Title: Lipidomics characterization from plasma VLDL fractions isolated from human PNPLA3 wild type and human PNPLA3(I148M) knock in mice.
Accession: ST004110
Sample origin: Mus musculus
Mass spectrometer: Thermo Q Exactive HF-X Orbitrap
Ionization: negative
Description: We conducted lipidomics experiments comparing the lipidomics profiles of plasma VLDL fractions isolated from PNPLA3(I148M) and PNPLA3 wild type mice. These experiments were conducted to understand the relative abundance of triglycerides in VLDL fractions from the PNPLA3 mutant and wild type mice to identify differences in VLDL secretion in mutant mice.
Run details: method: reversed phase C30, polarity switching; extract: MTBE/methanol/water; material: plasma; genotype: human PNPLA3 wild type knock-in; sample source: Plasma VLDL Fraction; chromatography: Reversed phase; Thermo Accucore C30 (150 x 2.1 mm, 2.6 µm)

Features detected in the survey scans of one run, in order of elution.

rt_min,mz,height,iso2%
22.57,273.1207,1.5e5,-
22.57,919.9066,1.2e5,-
22.57,682.6437,1.2e5,-
22.57,358.0870,1.1e5,-
22.57,588.8356,1.0e5,-
22.57,636.6397,1.0e5,-
22.57,680.6655,6.7e4,-
22.59,212.9790,2.1e5,-
22.59,780.7527,1.8e5,-
22.59,892.8784,1.3e5,-
22.60,797.6039,2.2e5,-
22.60,808.7845,1.5e5,-
22.60,333.9383,9.7e4,-
22.62,585.5345,1.4e5,-
22.62,570.8903,7.5e4,-
22.64,681.6404,1.6e5,-
22.64,458.8948,1.2e5,-
22.64,247.7946,8.9e4,-
22.64,253.0892,8.5e4,-
22.64,490.8588,6.7e4,-
22.66,697.6605,1.1e5,-
22.66,522.9121,1.0e5,-
22.66,250.1603,9.6e4,-
22.67,236.9300,1.3e5,-
22.67,300.9763,1.1e5,-
22.67,641.5979,1.1e5,-
22.67,470.9136,8.6e4,-
22.67,239.1292,8.2e4,-
22.67,429.3570,7.6e4,-
22.67,725.6939,7.3e4,-
22.69,793.6301,1.3e5,-
22.69,341.1587,1.1e5,-
22.72,538.5295,1.6e5,-
22.72,329.1585,1.4e5,-
22.72,371.1690,1.1e5,-
22.73,468.4512,2.3e5,-
22.73,230.0977,2.3e5,-
22.73,204.9701,2.2e5,-
22.73,428.1018,2.2e5,-
22.73,510.8825,1.9e5,-
22.73,469.9138,1.6e5,-
22.73,852.9648,1.6e5,-
22.73,510.4982,1.6e5,-
22.73,454.4360,1.5e5,-
22.73,719.7304,1.5e5,-
22.73,664.6706,1.5e5,-
22.73,817.8407,1.1e5,-
22.73,279.1213,1.1e5,-
22.73,221.1545,1.1e5,-
22.73,485.1621,1.0e5,-
22.73,719.5881,1.0e5,-
22.73,486.9523,9.5e4,-
22.73,693.6799,9.4e4,-
22.73,301.5257,9.2e4,-
22.73,300.1317,7.4e4,-
22.75,496.4828,2.2e5,-
22.75,218.0781,2.1e5,-
22.75,253.0890,2.0e5,-
22.75,623.5997,2.0e5,-
22.75,224.9550,2.0e5,-
22.75,400.1090,1.9e5,-
22.75,713.6217,1.8e5,-
22.75,743.5961,1.8e5,-
22.75,313.0466,1.8e5,-
22.75,665.6479,1.6e5,-
22.75,468.8976,1.6e5,-
22.75,286.0569,1.3e5,-
22.75,652.6339,1.3e5,-
22.75,258.1215,1.2e5,-
22.75,538.9606,1.2e5,-
22.75,819.8194,1.2e5,-
22.75,280.0829,1.2e5,-
22.75,553.5228,1.1e5,-
22.75,229.1308,1.1e5,-
22.75,734.7484,9.4e4,-
22.76,216.1181,2.2e5,-
22.76,294.9527,2.2e5,-
22.76,386.1300,2.0e5,-
22.76,225.8972,2.0e5,-
22.76,414.1251,2.0e5,-
22.76,400.9100,1.8e5,-
22.76,446.9067,1.7e5,-
22.76,525.4714,1.7e5,-
22.76,343.9259,1.6e5,-
22.76,624.6034,1.5e5,-
22.76,727.6013,1.5e5,-
22.76,345.1035,1.4e5,-
22.76,578.8698,1.4e5,-
22.76,323.0363,1.3e5,-
22.76,507.8771,1.3e5,-
22.76,393.1305,1.3e5,-
22.76,497.4405,1.2e5,-
22.76,429.1360,1.2e5,-
22.76,328.0771,1.1e5,-
22.76,789.8092,1.0e5,-
22.76,524.5137,1.0e5,-
22.76,462.3238,8.8e4,-
22.76,344.1190,8.2e4,-
22.78,401.9262,2.0e5,-
22.78,303.9142,2.0e5,-
